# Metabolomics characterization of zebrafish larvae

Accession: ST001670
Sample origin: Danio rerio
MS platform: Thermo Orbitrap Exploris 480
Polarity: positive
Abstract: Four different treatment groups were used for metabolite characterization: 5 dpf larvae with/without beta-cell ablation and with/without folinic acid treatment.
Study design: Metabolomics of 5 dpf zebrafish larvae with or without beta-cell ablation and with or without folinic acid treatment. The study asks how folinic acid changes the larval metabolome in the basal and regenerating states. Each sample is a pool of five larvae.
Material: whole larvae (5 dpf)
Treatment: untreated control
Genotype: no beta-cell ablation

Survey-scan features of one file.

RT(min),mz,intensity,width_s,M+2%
5.32,304.300,9.7e4,17,-
5.32,89.842,8.0e4,10,-
5.33,146.043,1.2e5,15,-
5.34,236.062,2.8e5,22,-
5.34,195.070,2.0e5,21,-
5.34,742.539,2.0e5,50,-
5.34,137.039,1.8e5,15,-
5.34,584.356,1.3e5,27,-
5.35,144.044,1.7e5,18,-
5.35,752.558,1.1e5,18,-
5.35,672.910,9.6e4,3,-
5.35,88.062,9.2e4,27,-
5.35,247.210,7.7e4,7,-
5.36,591.191,1.1e5,11,-
5.36,327.141,9.3e4,7,-
5.38,372.117,1.4e5,11,-
5.40,263.142,3.2e5,16,-
5.41,334.055,1.5e5,16,-
5.42,781.522,3.6e5,7,-
5.42,78.287,1.5e5,21,-
5.42,89.842,8.8e4,7,-
5.44,237.075,5.6e5,26,-
5.44,672.409,1.1e5,27,-
5.44,534.188,1.0e5,20,-
5.44,618.458,9.6e4,48,-
5.46,731.542,6.9e5,44,-
5.46,857.589,6.8e5,41,-
5.46,236.094,2.9e5,26,-
5.46,184.073,2.5e5,24,-
5.46,814.537,1.8e5,16,-
5.46,727.575,1.7e5,28,-
5.46,300.095,9.6e4,13,-
5.46,260.066,9.1e4,7,-
5.46,896.631,9.0e4,56,-
5.46,776.520,8.2e4,18,-
5.46,735.602,8.2e4,19,-
5.46,486.354,7.8e4,9,-
5.47,78.176,4.2e5,30,-
5.47,221.086,3.1e5,24,-
5.47,195.141,1.1e5,35,-
5.47,260.161,1.1e5,9,-
5.47,193.060,9.6e4,18,-
5.47,831.522,8.2e4,7,-
5.49,188.092,3.2e5,20,-
5.49,803.539,1.4e5,41,-
5.49,92.510,1.3e5,14,-
5.49,84.062,1.0e5,9,-
5.49,694.923,8.5e4,8,-
5.50,555.167,1.5e5,16,-
5.50,374.132,1.2e5,12,-
5.50,218.067,1.2e5,28,-
5.50,89.842,1.2e5,5,-
5.50,210.080,9.5e4,12,-
5.50,818.519,8.1e4,18,-
5.50,756.599,7.9e4,7,-
5.52,533.185,4.0e5,17,-
5.52,86.096,7.7e4,14,-
5.53,276.050,4.1e5,25,-
5.53,780.629,3.3e5,24,-
5.53,236.090,2.5e5,20,-
5.53,288.142,1.7e5,26,-
5.53,662.485,1.2e5,21,-
5.53,86.952,1.1e5,22,-
5.53,694.422,9.3e4,15,-
5.53,92.622,7.8e4,20,-
5.54,476.183,4.0e5,20,-
5.54,780.675,1.1e5,4,-
5.54,752.558,9.1e4,13,-
5.54,852.553,8.8e4,7,-
5.55,273.121,2.2e5,22,-
5.55,164.047,8.2e4,4,-
5.55,750.504,8.2e4,26,-
5.56,198.155,1.2e5,22,-
5.58,82.053,5.6e5,18,-
5.58,86.727,3.4e5,31,-
5.58,497.162,2.9e5,22,-
5.58,193.091,2.8e5,20,-
5.58,802.535,2.6e5,43,-
5.58,257.113,1.7e5,25,-
5.58,717.526,1.1e5,16,-
5.58,772.528,1.1e5,20,-
5.58,241.084,1.0e5,20,-
5.58,693.527,9.3e4,5,-
5.58,720.523,8.9e4,6,-
5.58,840.552,8.6e4,25,-
5.58,704.619,7.7e4,23,-
5.60,258.059,1.1e5,26,-
5.60,84.062,1.1e5,6,-
5.60,479.345,9.5e4,22,-
5.60,632.473,9.4e4,21,-
5.60,241.101,9.4e4,17,-
5.61,401.143,3.4e5,20,-
5.61,459.148,1.6e5,16,-
5.61,78.287,1.0e5,10,-
5.61,303.211,9.9e4,18,-
5.61,797.587,9.7e4,22,-
5.61,260.085,9.0e4,19,-
5.61,477.185,7.7e4,14,-
5.62,498.165,1.2e5,12,-
5.62,260.066,8.7e4,6,-
5.62,182.067,8.0e4,9,-
5.63,351.152,1.1e5,17,-
5.63,237.123,1.1e5,16,-
5.63,486.354,7.9e4,6,-
5.64,302.207,4.4e5,18,-
5.64,238.123,1.7e5,10,-
5.65,692.523,1.6e5,23,-
5.65,875.599,1.3e5,38,-
5.67,296.147,3.4e5,20,-
5.67,164.064,1.1e5,18,-
5.67,195.075,1.0e5,25,-
5.67,776.521,9.8e4,25,-
5.67,893.613,9.4e4,18,-
5.67,92.622,9.1e4,14,-
5.67,178.072,8.8e4,15,-
5.67,283.151,8.6e4,20,-
5.68,858.596,2.7e5,60,-
5.68,780.481,2.7e5,32,-
5.68,238.068,1.7e5,21,-
5.68,84.062,1.2e5,4,-
5.68,86.953,1.2e5,11,-
5.69,278.106,3.2e5,21,-
5.69,878.569,9.2e4,16,-
5.69,166.068,8.9e4,24,-
5.69,204.093,8.6e4,7,-
5.71,238.127,1.1e5,9,-
5.71,676.499,9.4e4,59,-
5.72,240.080,7.2e5,35,-
5.72,89.618,3.3e5,28,-
5.72,768.551,2.7e5,73,-
5.72,84.062,1.2e5,3,-
5.72,414.337,1.2e5,16,-
5.72,423.125,1.0e5,6,-
5.72,164.047,1.0e5,5,-
5.72,853.608,8.5e4,40,-
5.72,296.088,8.5e4,5,-
5.73,501.860,9.0e4,33,-
5.73,545.385,8.7e4,31,-
5.74,327.106,1.4e5,9,-
5.76,174.059,2.2e5,24,-
5.76,238.123,9.8e4,5,-
5.77,268.104,3.3e5,31,-
5.77,86.953,1.5e5,5,-
5.77,194.104,1.0e5,12,-
5.78,167.076,1.1e5,24,-
5.78,345.144,1.1e5,15,-
5.78,189.070,9.2e4,11,-
5.79,295.166,3.7e5,14,-
5.79,165.054,2.7e5,24,-
5.79,84.062,1.2e5,12,-
5.79,175.144,9.9e4,10,-
5.79,84.948,8.5e4,17,-
5.80,838.606,2.5e5,42,-
5.80,479.345,1.3e5,24,-
5.80,121.076,1.1e5,11,-
5.80,174.065,9.3e4,14,-
5.80,523.873,7.8e4,23,-
5.81,778.574,4.1e5,49,-
5.81,719.542,2.2e5,35,-
5.81,796.581,1.9e5,47,-
5.81,86.953,1.6e5,4,-
5.81,816.591,1.4e5,30,-
5.81,486.353,9.2e4,11,-
5.82,501.359,1.4e5,41,-
5.86,795.572,4.8e5,39,-
5.86,89.843,1.9e5,21,-
5.87,82.053,5.9e5,14,-
5.87,771.573,8.5e4,11,-
5.88,89.729,1.8e5,19,-
5.88,746.567,1.8e5,37,-
5.88,86.953,1.5e5,8,-
5.88,859.602,1.1e5,55,-
5.88,87.064,7.9e4,26,-
5.89,823.603,3.7e5,41,-
5.89,92.510,1.8e5,27,-
5.90,790.536,4.1e5,49,-
5.90,186.039,3.2e5,33,-
5.90,235.111,1.0e5,12,-
5.90,786.592,7.8e4,28,-
5.91,204.085,8.7e4,7,-
5.93,101.071,2.2e5,4,-
5.94,840.618,8.0e4,22,-
5.95,127.087,1.6e5,10,-
5.96,82.053,4.9e5,11,-
5.96,896.631,1.1e5,29,-
5.97,792.589,6.4e5,35,-
5.97,171.113,3.5e5,14,-
5.97,785.585,3.0e5,41,-
5.97,749.531,2.6e5,43,-
5.97,770.569,1.9e5,30,-
5.97,523.372,1.2e5,28,-
5.97,78.176,1.1e5,6,-
5.97,84.062,9.0e4,3,-
5.98,744.555,6.5e5,30,-
5.98,717.592,5.0e5,12,14
5.98,718.538,4.8e5,35,-
5.98,722.512,3.1e5,33,-
5.98,89.843,2.3e5,19,-
5.98,866.624,2.1e5,27,-
5.98,734.565,1.9e5,37,-
5.98,82.400,1.1e5,10,-
5.98,690.545,1.1e5,34,-
5.98,662.484,1.1e5,22,-
5.98,201.645,1.0e5,51,-
5.98,813.684,9.1e4,24,-
5.98,84.286,8.0e4,10,-
5.99,238.057,3.3e5,11,-
5.99,767.578,2.4e5,33,-
5.99,101.071,1.8e5,4,-
5.99,874.596,1.8e5,37,-
5.99,153.102,8.7e4,14,-
6.00,224.042,8.5e4,10,-
6.02,750.537,1.6e5,41,-
6.02,824.611,9.7e4,15,-
6.03,806.669,3.6e5,54,-
6.03,700.573,2.0e5,37,-
6.03,89.729,1.7e5,4,-
6.03,807.650,1.4e5,29,-
6.03,772.584,1.0e5,30,-
6.03,92.622,9.8e4,25,-
6.03,84.286,7.7e4,4,-
6.04,822.599,7.3e5,43,-
6.04,748.528,5.3e5,41,-
6.04,779.577,2.1e5,50,-
6.04,791.540,2.1e5,49,-
6.04,84.948,1.1e5,18,-
6.04,787.669,1.0e5,26,-
6.04,749.619,8.4e4,8,-
6.06,260.124,1.2e5,14,-
6.07,245.096,1.4e5,14,-
6.07,720.555,1.3e5,20,-
6.08,346.332,1.4e5,45,-
6.08,701.576,7.8e4,28,-
6.09,766.574,4.8e5,37,-
6.09,202.071,4.7e5,20,-
6.09,810.585,3.7e5,45,-
6.09,260.186,3.4e5,33,-
6.09,806.443,1.4e5,37,-
6.09,844.526,8.4e4,17,-
6.09,806.725,7.9e4,11,-
6.11,733.558,6.9e5,41,-
6.11,864.623,6.7e5,21,-
6.11,278.089,4.8e5,3,-
6.11,766.530,4.6e5,42,-
6.11,835.597,2.7e5,56,-
6.11,92.510,1.9e5,12,-
6.11,274.201,1.3e5,12,-
6.11,818.062,7.9e4,16,-
6.12,276.127,6.7e5,8,-
6.12,731.607,1.3e5,23,-
6.14,828.552,5.0e5,25,-
6.14,141.999,2.3e5,8,-
6.15,155.054,9.2e4,16,-
6.17,178.053,5.2e5,16,-
6.17,220.083,3.2e5,3,-
6.17,318.081,3.1e5,3,-
6.17,496.340,2.4e5,5,-
6.17,194.067,1.8e5,2,-
6.17,361.140,8.2e4,4,-
6.17,578.339,8.0e4,3,-
6.19,326.378,1.8e5,7,-
6.19,133.072,1.6e5,13,-
6.19,225.085,1.2e5,3,-
6.20,184.097,6.3e5,4,-
6.20,252.127,6.0e5,3,-
6.20,446.260,4.2e5,4,-
6.20,490.286,2.5e5,5,-
6.20,160.043,2.4e5,16,-
6.20,166.086,2.4e5,14,-
6.20,534.312,1.9e5,4,-
6.20,378.149,1.7e5,17,-
6.20,541.264,1.5e5,4,-
6.20,539.249,1.2e5,3,-
6.20,215.062,1.0e5,5,-
6.20,169.067,8.8e4,6,-
6.20,323.124,8.2e4,3,-
6.21,244.201,6.1e5,7,-
6.21,82.053,5.1e5,16,-
6.21,212.135,4.3e5,3,-
6.21,228.138,4.0e5,4,-
6.21,363.163,3.0e5,3,-
6.21,360.363,2.7e5,6,-
6.21,447.151,2.4e5,5,-
6.21,221.115,2.2e5,4,-
6.21,328.197,2.1e5,3,-
6.21,286.140,2.1e5,4,-
6.21,646.417,1.9e5,5,-
6.21,298.097,1.9e5,26,-
6.21,341.181,1.7e5,5,-
6.21,358.368,1.6e5,5,-
6.21,335.111,1.6e5,3,-
6.21,194.124,1.6e5,3,-
6.21,416.153,1.5e5,5,-
6.21,342.212,1.5e5,4,-
6.21,366.133,1.4e5,3,-
6.21,90.055,1.3e5,5,-
6.21,232.149,1.3e5,3,-
6.21,407.189,1.2e5,3,-
6.21,330.166,1.0e5,6,-
6.21,164.038,1.0e5,5,-
6.21,355.208,9.7e4,4,-
6.21,412.165,9.6e4,3,-
6.21,291.084,8.3e4,4,-
6.21,381.315,8.1e4,3,-
6.22,275.110,7.5e5,4,-
6.22,289.158,4.5e5,5,-
6.22,226.129,4.5e5,4,-
6.22,302.305,2.9e5,12,-
6.22,392.128,1.5e5,3,-
6.22,298.186,1.5e5,4,-
6.22,284.171,1.4e5,5,-
6.22,88.022,1.4e5,7,-
6.22,362.207,1.4e5,6,-
6.22,240.144,1.3e5,4,-
6.22,127.033,1.3e5,6,-
6.22,254.160,1.2e5,5,-
6.22,258.054,9.3e4,4,-
6.22,163.097,9.3e4,3,-
6.22,238.049,9.1e4,3,-
6.23,405.177,7.7e5,4,-
6.23,156.077,7.5e5,5,-
6.23,332.331,7.0e5,6,-
6.23,330.060,4.6e5,5,-
6.23,262.111,4.0e5,5,-
6.23,216.044,3.5e5,4,-
6.23,182.102,2.7e5,4,-
6.23,187.057,2.4e5,4,-
6.23,176.092,1.8e5,4,-
6.23,330.130,1.8e5,5,-
6.23,489.231,1.5e5,5,-
6.23,165.076,1.5e5,4,-
6.23,364.099,1.3e5,5,-
6.23,189.087,1.2e5,3,-
6.23,239.070,1.2e5,3,-
6.23,289.139,1.2e5,5,-
6.23,154.043,1.2e5,5,-
6.23,243.198,1.1e5,7,-
6.23,291.236,9.4e4,3,-
6.23,261.145,9.4e4,5,-
6.23,292.049,9.1e4,3,-
6.23,485.236,8.7e4,5,-
6.23,403.165,8.6e4,3,-
6.23,233.113,8.5e4,4,-
6.24,159.058,6.7e5,4,-
6.24,262.038,5.9e5,5,-
6.24,399.260,3.3e5,5,-
6.24,344.075,3.1e5,5,-
6.24,457.146,2.8e5,5,-
6.24,302.117,1.9e5,3,-
6.24,258.169,1.4e5,12,-
6.24,493.266,1.3e5,3,-
6.24,203.103,1.2e5,7,-
6.24,328.132,1.1e5,4,-
6.24,252.038,1.1e5,6,-
6.24,310.083,9.1e4,5,-
6.24,169.061,8.9e4,3,-
6.24,146.081,8.6e4,4,-
6.24,370.087,8.0e4,3,-
6.25,399.337,7.8e5,4,-
6.25,379.159,4.3e5,5,-
6.25,281.161,2.8e5,4,-
6.25,416.251,2.8e5,3,-
6.25,212.067,2.0e5,5,-
6.25,284.331,1.8e5,5,-
6.25,374.203,1.7e5,4,-
6.25,205.071,1.7e5,16,-
6.25,255.134,1.6e5,7,-
6.25,330.337,1.5e5,8,-
6.25,304.300,1.2e5,6,-
6.25,372.134,1.1e5,5,-
6.25,275.171,9.9e4,5,-
6.25,278.106,8.9e4,7,-
6.25,158.067,8.0e4,5,-
6.25,199.108,7.7e4,3,-
6.26,192.069,5.8e5,5,-
6.26,267.134,3.4e5,4,-
6.26,227.103,2.6e5,5,-
6.26,304.227,2.5e5,7,-
6.26,443.286,2.1e5,6,-
6.26,219.098,2.0e5,4,-
6.26,402.358,1.8e5,5,-
6.26,196.064,1.6e5,3,-
6.26,312.155,1.6e5,5,-
6.26,316.223,1.6e5,7,-
6.26,301.096,1.3e5,5,-
6.26,340.150,1.1e5,5,-
6.26,459.129,1.1e5,4,-
6.26,346.311,1.0e5,6,-
6.26,306.144,1.0e5,3,-
6.26,162.058,8.7e4,5,-
6.26,395.133,7.8e4,3,-
6.28,342.239,7.9e5,5,-
6.28,319.246,2.7e5,5,-
6.28,299.105,2.6e5,5,-
6.28,508.277,2.5e5,5,-
6.28,362.287,2.5e5,5,-
6.28,275.143,2.2e5,4,-
6.28,373.245,1.8e5,5,-
6.28,542.355,1.6e5,5,-
6.28,261.154,1.6e5,3,-
